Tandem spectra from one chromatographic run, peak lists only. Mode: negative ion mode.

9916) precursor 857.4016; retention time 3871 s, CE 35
269.1013:46 305.9225:30 308.0684:8 335.0740:12 339.3508:11 406.2887:7 529.9565:17 545.1437:100 547.3439:8 557.0960:15 560.3542:11 563.1093:29 611.6407:15 613.4869:7 668.1996:18 705.2873:20 715.3063:14 722.5419:36 731.0435:17 802.2449:13 813.3704:98 839.3685:50

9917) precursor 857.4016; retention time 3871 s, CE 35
426.7982:9 498.2925:32 501.2541:20 509.6627:17 545.4278:30 546.3158:30 552.4517:17 564.3049:12 587.6578:9 603.2548:27 688.4156:28 727.4710:12 737.7396:10 756.2314:12 775.1166:16 795.9059:24 814.5182:100 822.2334:20 823.3004:28 835.8981:37 839.8857:34 840.5980:76

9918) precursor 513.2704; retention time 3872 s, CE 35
148.9693:15 162.9432:87 191.0637:12 207.1046:5 220.9345:9 267.1462:8 268.9348:4 271.1676:4 276.9423:5 281.1366:8 305.1512:8 337.1547:5 349.1474:100 361.3890:5 367.2443:13 409.4919:4 415.3811:5 433.3155:7 467.2578:19 469.3152:41 470.3219:11 495.5129:23

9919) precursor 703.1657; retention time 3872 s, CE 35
451.2509:2 452.3174:3 618.2263:3 659.1110:33 660.2421:100 670.4182:3 672.2086:2 685.4485:4

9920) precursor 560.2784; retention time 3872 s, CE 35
228.9698:4 229.7547:3 246.0870:6 280.1425:2 323.2669:4 398.1224:6 426.4556:4 427.5016:3 428.4148:8 456.4165:8 459.3473:7 485.2364:9 488.1933:3 501.7821:17 507.7754:6 513.1557:6 514.3911:100 515.0057:3 516.3074:33 524.1207:4 541.5518:7

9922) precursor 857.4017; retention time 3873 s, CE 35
269.1728:14 395.2678:24 485.3234:8 547.3790:25 563.1256:10 564.7888:5 635.5419:8 681.1733:32 691.4753:7 756.1387:7 758.2946:9 794.4415:19 811.4932:40 813.1909:100 813.9628:7 821.2130:15 825.4179:4 828.1706:6 829.4338:8 834.1954:5 835.3015:5 839.5319:58

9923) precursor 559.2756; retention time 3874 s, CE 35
197.2320:4 234.8498:2 254.1070:3 350.3596:4 352.2618:3 398.3902:2 412.4471:7 413.2371:3 420.2747:2 440.1426:3 441.3970:2 461.1949:3 469.3312:3 514.2946:100 516.0906:25 523.9518:4 528.3370:4 539.7590:18 542.1302:9

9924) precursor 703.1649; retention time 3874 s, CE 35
452.2106:3 616.2106:5 618.2770:2 659.1900:24 660.1172:100

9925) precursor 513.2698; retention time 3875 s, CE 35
160.9702:7 162.9965:29 179.1376:5 191.1490:9 225.2264:10 235.1582:5 255.0298:12 307.1290:3 327.3675:5 329.3712:5 349.2130:100 411.8677:4 413.4473:9 467.2135:7 469.2620:38 470.4853:7 471.2748:6 477.3703:8 483.4050:6 495.2641:7 498.0211:5 500.5904:8

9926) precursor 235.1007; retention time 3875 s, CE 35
96.9324:100 97.8932:8 145.8107:4 174.0460:7 192.1196:9 207.9875:3

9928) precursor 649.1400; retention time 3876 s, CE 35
234.8949:4 251.1669:6 398.0771:6 408.1389:15 414.3908:3 443.5110:9 541.3038:3 545.9313:4 552.5709:8 554.2263:3 562.3369:5 569.2601:4 577.9891:5 603.4711:4 604.2516:16 605.1895:7 606.2924:100 620.2165:4 622.1836:6 631.3151:13 632.8246:7 633.7167:4

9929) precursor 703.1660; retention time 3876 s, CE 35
452.2881:3 618.1774:2 659.1543:14 660.1490:100

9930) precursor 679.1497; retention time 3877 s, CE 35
380.4152:3 499.5216:3 633.0230:6 635.2252:100 647.3832:2 660.6198:5 661.5142:3

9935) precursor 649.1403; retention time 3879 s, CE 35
298.8486:3 396.7867:6 491.2900:3 554.3178:7 562.0823:6 575.6356:7 582.3752:7 603.6456:5 605.6556:20 606.3071:100 631.7426:5 632.6791:2

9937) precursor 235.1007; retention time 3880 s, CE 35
96.8745:100 97.9168:9 145.9027:2 174.0319:12 192.1037:12 218.1312:2

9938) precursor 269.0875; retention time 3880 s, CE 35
98.9810:3 149.0976:3 150.9792:4 181.0199:6 201.1137:5 223.1038:100 225.1889:39 226.0389:3 227.1519:5 251.2499:20

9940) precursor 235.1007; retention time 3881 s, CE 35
79.8860:100 108.9415:20 161.0512:57 189.1002:45 190.9483:75 205.1499:51

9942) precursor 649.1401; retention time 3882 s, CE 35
235.1414:7 293.3608:3 314.9662:4 357.2356:4 370.3259:3 394.1146:2 418.3879:6 525.9533:2 562.1680:2 563.5764:9 566.0797:3 578.4540:2 586.5496:7 604.7236:8 606.1136:100 607.1714:4 612.0571:5 614.3065:3 617.8146:6 628.3905:4 631.1953:4 635.1741:2

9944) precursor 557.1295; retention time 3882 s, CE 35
327.2034:3 337.3162:3 372.2048:4 399.2363:2 514.1059:100 515.2386:2 540.5452:2

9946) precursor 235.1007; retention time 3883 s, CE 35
111.8823:3 114.8582:6 148.0246:2 148.8438:4 174.9827:5 177.8900:4 189.1946:7 191.0976:16 217.1077:100

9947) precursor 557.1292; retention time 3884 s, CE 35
349.1558:2 471.0811:3 513.1104:100

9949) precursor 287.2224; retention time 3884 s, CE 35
141.1240:4 155.1751:3 221.2150:3 239.1863:6 241.2093:22 251.1559:4 265.2973:6 267.2951:9 269.2997:100

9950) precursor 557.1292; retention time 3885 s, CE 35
350.2742:3 472.1783:2 481.4630:2 514.2926:100 535.5423:2 539.1137:2 540.0738:5

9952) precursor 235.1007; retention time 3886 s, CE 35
79.9803:7 94.9951:3 137.1354:5 149.0189:3 157.1536:2 161.0001:7 167.0620:3 174.1136:7 188.9419:3 191.1285:86 207.1584:13 217.0459:100 219.1432:3 219.9345:8

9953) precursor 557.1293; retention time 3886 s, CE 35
349.1570:3 513.2460:100

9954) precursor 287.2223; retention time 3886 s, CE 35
141.1844:5 155.1335:3 211.2711:4 223.2815:5 239.2855:6 241.2008:25 243.0745:5 251.2812:3 265.3137:4 267.2243:15 269.3137:100

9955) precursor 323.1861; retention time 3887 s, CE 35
171.0753:9 209.1376:10 227.1861:7 249.2944:2 261.1876:2 262.9907:3 265.1817:7 279.1725:3 287.3514:6 305.2229:100

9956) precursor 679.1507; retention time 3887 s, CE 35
435.3458:2 634.7009:12 635.3586:100 647.2181:2 648.6443:3

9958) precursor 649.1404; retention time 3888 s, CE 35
415.1900:3 477.4360:2 528.2758:3 605.3003:100 631.0614:4 631.6757:2

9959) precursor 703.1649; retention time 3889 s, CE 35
451.3271:3 615.2689:2 617.2498:3 659.1699:100

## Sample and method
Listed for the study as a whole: Petroselinum crispum, blank sample
Acquired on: LTQ-FT (Thermo Fisher Scientific)
This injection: treatment: cultivation shelf grown; tissue: shoot; cultivar: Paramount; organism: Petroselinum crispum
Dataset: LC-MS analysis of parsley
